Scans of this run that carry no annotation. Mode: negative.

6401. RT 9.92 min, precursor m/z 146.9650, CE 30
61.987=999

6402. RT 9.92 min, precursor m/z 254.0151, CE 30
61.987=999

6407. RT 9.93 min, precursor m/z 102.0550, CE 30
59.013=7 | 61.987=10 | 102.055=999

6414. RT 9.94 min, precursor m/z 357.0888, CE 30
78.958=999 | 96.969=239 | 357.089=644

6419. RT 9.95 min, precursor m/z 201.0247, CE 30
59.013=999 | 157.035=117 | 201.025=315

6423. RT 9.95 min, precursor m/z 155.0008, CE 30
59.013=999

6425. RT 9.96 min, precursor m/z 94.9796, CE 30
76.969=999 | 94.980=362

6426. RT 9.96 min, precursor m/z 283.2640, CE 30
59.013=6 | 201.025=20 | 283.264=999

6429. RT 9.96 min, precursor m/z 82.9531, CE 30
66.958=35 | 82.953=999

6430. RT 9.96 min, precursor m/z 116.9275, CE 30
99.925=98 | 116.927=999

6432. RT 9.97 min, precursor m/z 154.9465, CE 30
59.013=999 | 154.946=228

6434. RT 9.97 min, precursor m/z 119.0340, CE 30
51.645=383 | 56.587=438 | 66.557=403 | 73.605=390 | 87.249=393
94.029=999 | 94.483=407

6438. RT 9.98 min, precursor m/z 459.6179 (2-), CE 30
78.958=999 | 96.969=59 | 134.046=371 | 158.925=62 | 211.001=67
272.957=77 | 315.023=77 | 339.078=71 | 346.055=74 | 357.089=73
408.011=102 | 419.045=43 | 493.214=79 | 511.225=53 | 573.181=108
686.141=45

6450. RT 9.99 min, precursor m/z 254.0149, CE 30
61.987=999

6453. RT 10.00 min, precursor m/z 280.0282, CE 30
75.008=41 | 177.040=85 | 195.050=999

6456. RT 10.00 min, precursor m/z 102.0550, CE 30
59.013=10 | 61.987=12 | 102.055=999

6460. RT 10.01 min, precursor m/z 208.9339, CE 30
61.987=337 | 121.029=70 | 124.006=999 | 142.998=79 | 172.957=47

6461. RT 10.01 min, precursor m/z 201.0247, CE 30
59.013=999 | 157.035=117 | 201.025=293

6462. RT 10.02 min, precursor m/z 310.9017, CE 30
274.881=999 | 292.891=580

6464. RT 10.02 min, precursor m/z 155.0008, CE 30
59.013=999

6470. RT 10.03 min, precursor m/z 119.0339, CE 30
50.522=372 | 50.704=374 | 50.907=402 | 58.413=357 | 59.244=322
77.512=404 | 79.727=310 | 92.473=375 | 94.029=999 | 100.650=341
101.302=366

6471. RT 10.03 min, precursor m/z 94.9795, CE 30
76.969=999 | 94.980=370

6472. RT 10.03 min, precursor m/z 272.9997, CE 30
116.927=999 | 124.006=185 | 126.002=159 | 254.872=66

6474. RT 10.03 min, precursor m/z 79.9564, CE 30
79.910=17 | 79.956=999 | 80.001=10

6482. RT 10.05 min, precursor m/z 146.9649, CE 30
61.987=999

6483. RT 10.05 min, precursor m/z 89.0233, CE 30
62.003=7 | 62.960=5 | 71.005=6 | 71.013=21 | 87.008=18
89.023=999

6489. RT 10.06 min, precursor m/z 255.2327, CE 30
61.987=6 | 255.233=999

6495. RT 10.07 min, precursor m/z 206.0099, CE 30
124.006=999

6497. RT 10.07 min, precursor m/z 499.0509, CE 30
124.006=999 | 249.022=137

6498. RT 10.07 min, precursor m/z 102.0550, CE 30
59.013=8 | 102.055=999

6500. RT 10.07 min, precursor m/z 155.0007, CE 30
59.013=999

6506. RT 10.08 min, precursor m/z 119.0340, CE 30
59.013=999 | 73.079=230 | 79.956=777 | 107.927=239

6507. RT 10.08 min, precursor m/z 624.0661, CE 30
124.006=999 | 249.022=612

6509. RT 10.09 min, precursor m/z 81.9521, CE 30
81.904=9 | 81.952=999 | 81.961=130 | 81.999=6 | 82.029=16

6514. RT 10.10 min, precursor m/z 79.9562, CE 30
79.910=10 | 79.956=999 | 80.004=6

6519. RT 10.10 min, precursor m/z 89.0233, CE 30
62.002=7 | 62.007=6 | 71.013=25 | 87.008=13 | 89.023=999

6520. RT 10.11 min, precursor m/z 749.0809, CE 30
124.006=442 | 249.022=999

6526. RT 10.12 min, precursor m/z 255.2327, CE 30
254.969=10 | 255.233=999

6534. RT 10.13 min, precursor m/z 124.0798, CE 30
79.956=999 | 106.980=47

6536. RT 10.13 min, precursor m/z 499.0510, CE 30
124.006=999 | 249.022=148

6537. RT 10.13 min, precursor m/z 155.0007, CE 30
59.013=999

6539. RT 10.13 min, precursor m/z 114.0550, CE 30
66.034=14 | 86.024=9 | 114.055=999

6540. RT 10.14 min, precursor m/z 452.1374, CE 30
124.006=999

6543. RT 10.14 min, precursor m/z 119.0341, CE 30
56.038=186 | 59.013=842 | 79.956=999 | 100.928=219

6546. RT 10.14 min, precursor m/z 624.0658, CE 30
124.006=999 | 249.022=603

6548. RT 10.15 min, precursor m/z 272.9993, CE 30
116.928=418 | 124.006=999 | 126.002=904 | 126.010=120

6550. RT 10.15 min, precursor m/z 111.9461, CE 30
79.956=999

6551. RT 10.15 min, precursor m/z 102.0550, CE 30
59.013=11 | 102.055=999

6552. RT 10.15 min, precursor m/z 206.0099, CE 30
124.006=999

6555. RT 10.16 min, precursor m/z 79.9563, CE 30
79.910=13 | 79.956=999 | 80.001=5 | 80.004=6

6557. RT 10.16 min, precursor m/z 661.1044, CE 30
84.959=86 | 89.925=70 | 93.034=83 | 108.052=82 | 142.128=87
166.017=362 | 168.012=83 | 286.060=999 | 288.057=266 | 294.281=91
300.063=104 | 540.500=83 | 561.824=82

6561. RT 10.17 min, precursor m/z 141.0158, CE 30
59.013=999

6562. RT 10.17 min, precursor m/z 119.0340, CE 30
55.853=310 | 77.638=365 | 79.956=999 | 85.884=345 | 89.736=453
92.377=399 | 94.029=609

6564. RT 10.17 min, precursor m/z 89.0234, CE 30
56.036=5 | 71.013=24 | 87.008=18 | 89.023=999

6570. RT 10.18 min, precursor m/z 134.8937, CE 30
75.008=35 | 99.925=7 | 134.894=999

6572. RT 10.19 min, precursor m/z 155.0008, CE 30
59.013=999

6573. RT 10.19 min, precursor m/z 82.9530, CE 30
66.958=36 | 82.953=999

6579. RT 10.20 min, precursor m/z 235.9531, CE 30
61.987=999

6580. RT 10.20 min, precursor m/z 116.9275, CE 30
99.925=104 | 116.928=999

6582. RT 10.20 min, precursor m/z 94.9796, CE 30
76.969=999 | 94.980=375

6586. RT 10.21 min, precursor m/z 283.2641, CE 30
201.025=7 | 283.264=999

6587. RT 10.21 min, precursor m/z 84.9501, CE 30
68.955=30 | 84.950=999

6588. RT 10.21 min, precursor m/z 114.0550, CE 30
66.034=15 | 86.024=7 | 97.930=7 | 114.055=999

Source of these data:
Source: Mus musculus
Instrument: Thermo Q Exactive HF-X Orbitrap
Genotype: hepatic Pptc7 knockout
Treatment: fasting 18 h
Extract: acetonitrile/methanol/water 4/4/2
Method: HILIC negative mode
Material: Liver
Data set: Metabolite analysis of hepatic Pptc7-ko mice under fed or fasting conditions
